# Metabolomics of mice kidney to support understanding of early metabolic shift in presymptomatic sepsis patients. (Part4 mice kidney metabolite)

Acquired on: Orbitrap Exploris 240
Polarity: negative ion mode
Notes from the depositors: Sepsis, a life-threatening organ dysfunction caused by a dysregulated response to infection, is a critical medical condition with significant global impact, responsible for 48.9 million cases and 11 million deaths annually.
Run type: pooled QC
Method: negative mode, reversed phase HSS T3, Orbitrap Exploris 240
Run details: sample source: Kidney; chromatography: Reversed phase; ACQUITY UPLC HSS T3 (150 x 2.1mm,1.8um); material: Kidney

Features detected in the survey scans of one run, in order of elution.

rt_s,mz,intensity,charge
68,223.932,7.6e4,-
68,178.973,7.3e4,-
69,275.821,4.6e5,-
69,318.050,4.2e5,-
69,136.863,4.1e5,-
69,175.025,4.0e5,-
69,88.040,3.7e5,-
69,101.024,3.3e5,-
69,191.067,3.2e5,-
69,72.993,2.3e5,-
69,157.014,1.9e5,-
69,71.014,1.9e5,-
69,165.844,1.4e5,-
69,300.049,1.3e5,-
69,113.036,1.2e5,-
69,255.822,1.0e5,-
69,296.021,9.7e4,-
69,217.866,9.2e4,-
69,260.125,6.4e4,-
70,133.014,3.5e5,-
70,178.815,3.0e5,-
70,218.078,2.4e5,-
70,214.049,2.3e5,-
70,222.978,2.1e5,-
70,205.035,2.1e5,-
70,168.981,1.9e5,-
70,85.030,1.8e5,-
70,176.817,1.4e5,-
70,180.813,1.3e5,-
70,215.869,1.3e5,-
70,251.913,1.3e5,-
70,269.938,1.1e5,-
70,200.881,9.5e4,-
70,228.064,7.4e4,-
70,138.860,6.9e4,-
70,203.937,6.8e4,-
70,186.934,4.6e5,-
70,189.940,4.5e5,-
70,141.936,3.9e5,-
70,229.012,3.1e5,-
70,142.944,2.8e5,-
70,173.009,2.2e5,-
70,177.913,1.4e5,-
70,221.903,1.2e5,-
70,241.094,1.2e5,-
70,158.931,1.2e5,-
70,85.947,1.1e5,-
70,259.013,1.1e5,-
70,233.971,9.9e4,-
70,100.934,9.3e4,-
70,274.974,8.4e4,-
70,210.910,7.2e4,-
70,155.937,7.0e4,-
70,310.941,6.9e4,-
70,246.146,6.7e4,-
71,391.109,3.8e5,-
71,129.936,3.2e5,-
71,289.974,2.1e5,-
71,201.052,1.8e5,-
71,196.029,1.4e5,-
71,161.057,1.2e5,-
71,217.119,1.0e5,-
72,129.019,3.0e5,-
72,274.141,1.8e5,-
72,307.115,1.3e5,-
72,159.030,1.1e5,-
72,236.078,7.3e4,-
72,299.919,6.5e4,-
72,258.979,3.1e5,-
72,253.057,2.0e5,-
72,225.100,1.9e5,-
72,72.009,7.1e4,-
72,217.976,6.8e4,-
73,189.052,4.1e5,-
73,399.095,2.8e5,-
73,202.084,2.7e5,-
73,293.049,1.6e5,-
73,156.078,1.5e5,-
73,147.030,1.4e5,-
73,91.004,1.1e5,-
73,235.942,1.1e5,-
73,132.086,6.8e4,-
73,174.102,6.5e4,-
73,242.052,6.3e4,-
74,245.971,4.2e5,1
74,302.101,2.8e5,-
74,315.081,2.5e5,-
74,295.065,1.6e5,-
74,242.080,1.5e5,-
74,138.971,1.3e5,-
74,397.079,1.1e5,-
74,171.041,1.0e5,-
74,147.043,9.5e4,-
74,209.030,8.7e4,-
74,152.996,8.6e4,-
74,150.071,6.1e4,-
74,119.035,3.6e5,-
74,347.018,2.6e5,-
74,300.040,2.6e5,-
74,286.974,2.3e5,-
74,253.050,1.9e5,-
74,352.093,1.7e5,-
74,134.047,1.5e5,-
74,366.109,1.5e5,-
74,75.009,1.4e5,-
74,346.010,1.4e5,-
74,246.073,1.3e5,-
74,180.060,1.3e5,-
74,339.074,1.3e5,-
74,259.105,1.2e5,-
74,168.028,8.3e4,-
74,200.973,6.2e4,-
74,201.981,5.9e4,-
75,368.125,3.8e5,-
75,116.929,2.2e5,-
75,387.118,1.9e5,-
75,229.047,1.8e5,-
75,207.068,1.5e5,-
75,118.993,1.2e5,-
75,319.984,6.3e4,-
76,341.126,4.4e5,-
76,275.054,2.7e5,-
76,237.883,2.6e5,-
76,399.132,2.4e5,-
76,239.881,1.9e5,-
76,333.178,1.4e5,-
76,239.078,1.4e5,-
76,247.057,1.1e5,-
76,260.137,7.4e4,-
76,397.116,7.2e4,-
76,288.120,6.1e4,-
76,298.115,4.1e5,-
76,300.130,3.4e5,-
76,339.110,3.1e5,1
76,71.014,2.8e5,-
76,227.077,1.8e5,-
76,311.116,1.0e5,-
76,338.114,8.2e4,-
76,328.125,8.1e4,-
76,140.984,6.6e4,-
77,308.099,2.4e5,1
77,161.046,1.7e5,-
77,143.035,1.0e5,-
77,321.131,7.8e4,-
77,279.005,7.5e4,-
78,162.077,8.9e4,-
78,203.068,4.6e5,-
78,142.999,3.8e5,-
78,256.050,3.6e5,-
78,71.014,3.6e5,-
78,164.039,3.2e5,-
78,293.049,1.6e5,-
78,116.035,1.1e5,-
78,270.989,1.1e5,-
78,236.078,7.9e4,-
78,174.089,7.4e4,-
79,209.067,2.7e5,-
79,217.030,2.5e5,-
79,87.009,2.5e5,-
79,217.048,2.0e5,-
79,220.083,1.8e5,-
79,323.060,1.6e5,-
79,116.047,1.2e5,-
79,115.004,1.1e5,-
79,99.009,1.0e5,-
79,266.088,8.6e4,-
80,275.002,4.0e5,-
80,244.142,3.4e5,-
80,216.994,3.1e5,-
80,196.986,2.3e5,-
80,425.107,2.2e5,-
80,126.905,1.8e5,-
80,260.089,1.5e5,-
80,159.869,1.3e5,-
80,257.071,8.0e4,-
80,347.995,6.0e4,-
80,242.080,3.7e5,-
80,136.863,3.4e5,-
80,182.059,3.3e5,-
80,224.804,3.2e5,-
80,226.801,2.4e5,-
80,474.151,1.9e5,-
80,335.076,1.8e5,1
80,282.999,1.3e5,-
80,129.019,1.1e5,-
80,527.139,8.7e4,-
80,288.120,7.3e4,-
81,78.959,4.6e5,-
81,157.931,4.1e5,-
81,229.937,3.8e5,-
81,185.947,3.6e5,-
81,191.020,3.5e5,-
81,143.952,3.1e5,-
81,233.078,2.9e5,-
81,609.992,2.3e5,-
81,189.940,2.1e5,-
81,233.929,2.1e5,-
81,216.099,1.9e5,-
81,141.936,1.8e5,-
81,129.936,1.7e5,-
